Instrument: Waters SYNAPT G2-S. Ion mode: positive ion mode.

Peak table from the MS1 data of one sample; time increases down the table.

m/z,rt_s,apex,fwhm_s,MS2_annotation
752.177,294,1.1e3,7,
306.283,295,1.5e3,63,
1055.216,303,1.1e3,10,
907.195,306,1.4e3,1,
268.279,307,1.2e3,17,
981.207,309,1.1e3,4,
1055.209,309,1.0e3,9,
550.591,311,9.3e2,5,
242.265,321,1.0e3,15,
751.173,323,2.1e3,51,
241.253,323,9.7e2,31,
686.153,324,9.9e2,4,
751.178,329,1.3e3,3,
258.259,331,9.3e2,29,
230.230,333,1.1e3,2,
983.194,334,1.1e3,1,
348.299,334,1.3e3,8,
183.180,337,1.0e3,59,
761.165,342,1.2e3,6,
833.175,344,3.3e3,59,
1054.213,344,1.9e3,49,
1128.229,344,1.3e3,8,
1056.213,346,1.9e3,55,
240.214,347,1.3e3,33,
908.186,349,2.9e3,60,
1130.225,349,1.2e3,49,
980.200,351,2.6e3,30,
1131.226,356,1.0e3,12,
834.173,357,2.9e3,63,
983.194,357,1.7e3,3,
686.152,357,1.3e3,2,
1057.221,357,1.1e3,3,
324.124,357,1.0e3,25,
907.188,359,3.1e3,57,
909.186,359,1.6e3,31,
983.199,363,1.5e3,29,
1129.225,366,1.2e3,24,
111.083,368,9.2e2,8,
906.187,369,3.3e3,60,
258.260,369,9.7e2,17,
984.196,371,9.1e2,24,
319.106,373,9.2e2,6,
346.105,375,1.8e3,35,
199.093,375,1.4e3,8,
1128.228,375,1.0e3,23,
909.187,376,1.7e3,15,
981.201,376,2.6e3,59,
835.173,376,1.7e3,24,
761.159,376,1.4e3,8,
324.125,376,1.3e3,17,
1055.214,378,2.1e3,44,
194.103,382,2.5e3,53,
364.114,382,1.2e3,19,
337.116,383,2.0e3,43,
182.176,383,6.0e3,86,
761.164,383,1.0e3,3,
111.083,383,9.9e2,5,
408.146,384,1.3e3,10,
1057.213,385,1.3e3,11,
487.469,385,1.2e3,9,
980.200,386,2.7e3,31,
1055.223,387,9.3e2,4,
154.075,389,2.5e3,33,
1054.214,389,1.6e3,5,
187.130,389,1.3e3,10,
408.148,389,1.2e3,7,
302.082,390,1.6e3,21,
982.200,390,2.5e3,26,
226.090,390,1.6e3,23,
186.044,390,1.0e3,10,
253.099,392,1.6e3,29,
362.363,395,9.6e2,3,
834.227,396,2.9e3,37,
240.229,396,1.3e3,5,
909.255,396,1.0e3,3,
906.246,400,3.2e3,24,
1057.281,400,1.1e3,10,
149.025,400,9.6e2,16,
361.361,400,8.3e3,97,
182.079,400,3.9e3,39,
982.264,400,2.3e3,18,
1056.292,401,1.3e3,3,
487.500,401,1.3e3,14,
284.327,403,2.4e3,60,
1128.299,403,1.2e3,16,
360.358,403,3.3e4,207,
832.228,403,3.9e3,41,
346.127,403,2.0e3,39,
334.333,403,5.1e3,97,
458.466,403,4.7e3,95,
98.974,403,4.0e3,24,
486.497,403,3.4e3,76,
907.247,403,2.9e3,41,
364.137,403,9.7e2,18,
514.527,403,5.2e3,83,
983.262,403,1.3e3,26,
319.128,403,9.5e2,16,
908.245,403,2.8e3,41,
1055.282,403,1.9e3,41,
186.056,403,1.1e3,16,
182.188,404,6.5e3,41,
761.210,404,1.1e3,14,
150.100,408,1.1e3,8,
150.101,411,1.2e3,7,
611.337,411,1.0e3,9,
153.112,412,1.0e3,16,
240.229,413,1.0e3,28,
611.343,413,1.4e3,8,
1130.298,413,1.3e3,22,
324.144,416,1.2e3,14,
373.138,416,1.1e3,20,
154.085,417,2.8e3,39,
226.105,417,1.8e3,23,
280.114,417,1.4e3,18,
981.264,417,2.6e3,37,
980.263,417,2.6e3,28,
835.227,417,1.5e3,21,
183.191,418,1.1e3,41,
139.049,419,1.8e3,13,
111.091,425,5.7e3,8,
170.127,425,4.6e3,9,
346.305,425,9.3e2,32,
128.117,426,9.5e2,4,
307.125,427,1.5e3,10,
395.186,427,9.2e2,10,
129.101,427,4.1e3,5,
759.211,427,3.1e3,12,
906.246,427,3.1e3,18,
684.193,427,2.0e3,22,
685.194,427,1.4e3,13,
686.191,427,1.2e3,16,
834.229,427,2.6e3,9,
761.207,427,1.2e3,12,
412.213,427,1.1e3,14,
208.094,428,1.3e3,8,
326.374,428,1.1e3,50,
610.175,428,1.0e3,11,
483.249,430,1.1e3,10,
982.264,430,2.5e3,11,
212.235,430,1.3e3,34,
253.115,431,2.3e3,20,
515.531,431,2.1e3,66,
302.101,431,1.9e3,21,
909.246,431,1.3e3,7,
362.364,431,1.3e3,30,
554.285,431,9.8e2,7,
368.176,431,9.7e2,10,
180.100,431,9.7e2,19,
152.069,431,9.4e2,20,
194.115,431,3.3e3,41,
187.142,431,2.3e3,24,
337.138,431,2.3e3,22,
459.469,431,1.9e3,53,
408.173,431,1.9e3,22,
199.105,431,1.4e3,22,
351.151,431,1.4e3,10,
324.147,431,1.4e3,9,
359.119,431,1.2e3,17,
417.162,431,1.0e3,12,
488.199,431,9.5e2,9,
760.209,431,2.6e3,22,
981.265,431,2.1e3,4,
758.211,433,4.2e3,41,
214.250,433,9.9e2,11,
752.227,437,9.2e2,7,
128.117,439,3.3e3,5,
751.223,440,1.7e3,22,
306.303,441,1.4e3,23,
908.244,443,1.1e3,28,
760.210,444,1.5e3,11,
834.234,444,1.2e3,2,
487.500,446,1.2e3,24,
833.229,450,1.5e3,21,
907.247,450,1.4e3,5,
906.247,451,1.5e3,6,
685.195,453,1.1e3,11,
832.227,454,1.8e3,20,
906.247,460,1.2e3,7,
982.260,460,1.1e3,5,
111.091,462,1.9e3,4,
833.235,464,1.5e3,2,
751.222,464,1.2e3,5,
980.264,467,1.1e3,14,
487.502,468,1.1e3,2,
751.222,470,1.1e3,12,
834.227,471,1.6e3,32,
908.245,472,1.1e3,10,
1055.279,474,9.5e2,5,
111.090,476,1.7e3,3,
759.207,477,1.3e3,4,
487.502,477,1.1e3,5,
98.974,480,4.2e3,39,
194.115,481,4.5e3,47,
515.533,481,1.5e3,4,
833.231,487,1.3e3,2,
111.091,490,2.2e3,4,
150.101,490,1.5e3,4,
152.117,490,9.6e2,4,
346.127,495,1.3e3,33,
226.105,496,1.5e3,7,
1056.282,498,1.0e3,5,
980.264,499,1.5e3,62,
354.234,499,2.8e3,12,
414.163,499,1.0e3,15,
446.129,501,1.5e3,13,
835.226,501,9.3e2,17,
375.093,501,1.3e3,20,
339.224,506,1.5e3,12,
528.191,506,1.0e3,14,
188.145,506,9.3e2,15,
511.181,507,3.9e3,10,
513.365,507,2.5e3,12,
187.142,508,6.3e3,24,
359.119,508,2.9e3,20,
768.109,508,2.2e3,7,
1064.317,508,1.7e3,8,
592.240,508,1.6e3,12,
505.231,508,1.6e3,18,
479.207,508,1.5e3,18,
572.226,508,1.4e3,11,
422.189,508,1.1e3,11,
59.060,508,1.1e3,12,
544.162,508,9.5e2,4,
434.195,508,9.4e2,13,
1020.354,508,1.2e5,10,
1042.334,508,7.0e3,10,
529.653,508,3.1e3,11,
576.267,508,2.2e3,17,
430.155,508,2.1e3,18,
1058.301,508,1.9e3,10,
521.667,508,1.7e3,12,
466.225,508,1.7e3,16,
395.190,508,1.4e3,13,
647.302,508,1.3e3,9,
493.227,508,1.3e3,10,
745.338,508,9.2e2,7,
510.680,509,1.0e4,9,
768.112,509,2.7e3,9,
428.031,509,2.4e3,11,
384.559,509,2.1e3,11,
411.298,509,1.0e3,4,
521.205,509,9.5e2,15,
149.025,510,1.1e3,20,
457.155,510,1.1e3,18,
1054.290,510,1.0e3,7,
511.684,510,1.8e3,6,
501.191,511,1.7e3,15,
833.229,514,2.2e3,35,
373.137,514,1.4e3,13,
981.264,514,1.4e3,24,
1043.341,514,9.7e2,6,
324.143,516,9.8e2,5,
390.163,519,9.7e2,7,
111.091,520,9.9e2,8,
340.218,521,1.1e3,9,
834.227,522,1.9e3,42,
982.262,522,1.3e3,18,
194.115,522,4.2e3,28,C11H16NO2+
751.221,522,1.3e3,18,
760.209,523,1.7e3,46,
909.250,524,1.0e3,12,
195.119,526,1.1e3,14,
1023.352,526,1.1e3,3,
685.193,527,1.2e3,25,
832.228,529,2.5e3,58,
354.234,529,1.8e3,4,
1054.284,529,1.1e3,7,
111.091,533,9.9e2,3,
337.138,536,1.7e3,73,
532.235,538,9.2e2,6,
365.101,538,1.1e3,17,
554.286,539,1.0e3,13,
432.173,539,1.0e3,23,
834.228,539,1.8e3,31,
908.245,539,1.7e3,16,
324.146,539,1.3e3,6,
684.193,540,1.8e3,48,
414.163,540,1.5e3,29,
515.531,540,1.6e3,53,
835.226,540,9.5e2,31,
173.126,541,1.1e3,23,
758.211,542,2.9e3,141,
907.247,542,1.9e3,64,
488.199,542,1.3e3,16,
685.195,542,9.8e2,3,
759.211,542,2.1e3,96,
478.310,542,1.4e3,3,
199.105,542,1.2e3,13,
751.222,543,1.5e3,60,
506.208,543,9.2e2,3,
540.357,544,2.0e3,7,
906.246,544,2.0e3,64,
346.306,551,1.2e3,17,
349.127,554,2.2e3,13,
493.319,554,1.3e3,8,
187.142,554,3.5e3,17,
556.255,555,1.0e3,13,
1023.351,555,2.1e3,5,
516.688,555,1.7e3,4,
599.339,555,1.7e3,4,
768.111,555,1.7e3,5,
560.295,555,1.4e3,6,
512.219,555,1.4e3,10,
489.257,555,9.4e2,9,
1020.354,556,7.6e4,5,
1026.361,556,6.8e3,5,
510.680,556,6.0e3,5,
414.182,556,4.2e3,9,
428.031,556,2.8e3,5,
513.683,556,2.6e3,4,
384.561,556,1.6e3,4,
1042.333,556,1.6e3,4,
1032.371,556,1.5e3,4,
513.364,556,1.4e3,5,
529.655,556,1.3e3,5,
511.680,556,1.2e3,4,
583.253,556,1.1e3,6,
314.119,556,9.7e2,6,
313.137,556,9.3e2,10,
485.218,557,2.2e3,10,
441.181,557,1.0e3,8,
631.329,557,9.6e2,9,
521.666,557,9.6e2,8,
343.146,558,5.7e3,8,
347.185,558,1.1e3,9,
384.558,558,1.0e3,5,
760.210,558,1.7e3,40,
768.118,558,9.8e2,4,
370.146,559,1.0e3,9,
418.221,559,9.6e2,13,
344.151,559,9.2e2,4,
908.245,565,1.4e3,53,
1055.280,565,9.4e2,1,
685.195,569,1.3e3,31,
835.230,571,9.3e2,8,
981.267,571,1.0e3,33,
324.147,573,9.9e2,8,
319.127,579,1.0e3,4,
982.262,579,1.0e3,12,
532.235,580,1.0e3,14,
686.192,580,1.1e3,7,
414.163,581,1.3e3,22,
559.235,582,1.1e3,10,
417.163,582,1.0e3,30,
324.146,583,9.9e2,3,
479.210,588,1.3e3,20,
625.321,592,1.4e3,27,
982.263,592,9.9e2,6,
319.128,593,9.9e2,7,
684.193,594,1.8e3,21,
528.357,595,1.7e3,6,
365.101,595,9.5e2,14,
307.125,595,9.5e2,9,
154.085,596,2.6e3,187,
760.210,596,1.6e3,28,
980.267,596,1.1e3,11,
515.531,596,1.6e3,48,
685.194,596,1.1e3,23,
908.246,599,1.4e3,13,
395.185,599,1.0e3,4,
241.126,600,3.6e3,9,
630.273,601,9.5e2,3,
417.163,602,1.2e3,13,
760.214,605,1.3e3,5,
513.347,605,1.3e3,8,
514.343,607,1.3e3,8,
432.173,607,1.0e3,10,
324.145,607,9.5e2,2,
199.105,608,1.1e3,22,
577.246,608,1.1e3,2,
759.211,609,2.0e3,34,
302.101,609,1.7e3,171,
432.170,609,1.0e3,2,
906.247,610,1.7e3,13,
528.356,611,9.8e2,3,
760.209,613,1.5e3,31,
685.193,613,1.1e3,29,
395.189,613,1.3e3,16,
908.245,614,1.1e3,14,
162.074,615,1.7e3,6,
253.115,615,2.1e3,175,
102.054,615,1.3e3,6,
324.144,620,1.2e3,3,
906.253,621,1.1e3,3,
761.210,622,9.2e2,11,
908.243,624,1.2e3,7,
346.127,625,1.5e3,80,
696.359,627,1.1e3,9,
559.233,627,1.1e3,5,
226.105,628,1.7e3,30,
603.273,628,9.6e2,4,
241.126,630,1.1e3,5,
684.193,638,1.8e3,44,
324.148,638,1.0e3,8,
760.206,640,1.1e3,2,
435.173,640,1.1e3,11,
319.128,640,1.1e3,4,
432.173,643,1.1e3,46,
430.153,644,1.1e3,7,
506.207,645,9.7e2,6,
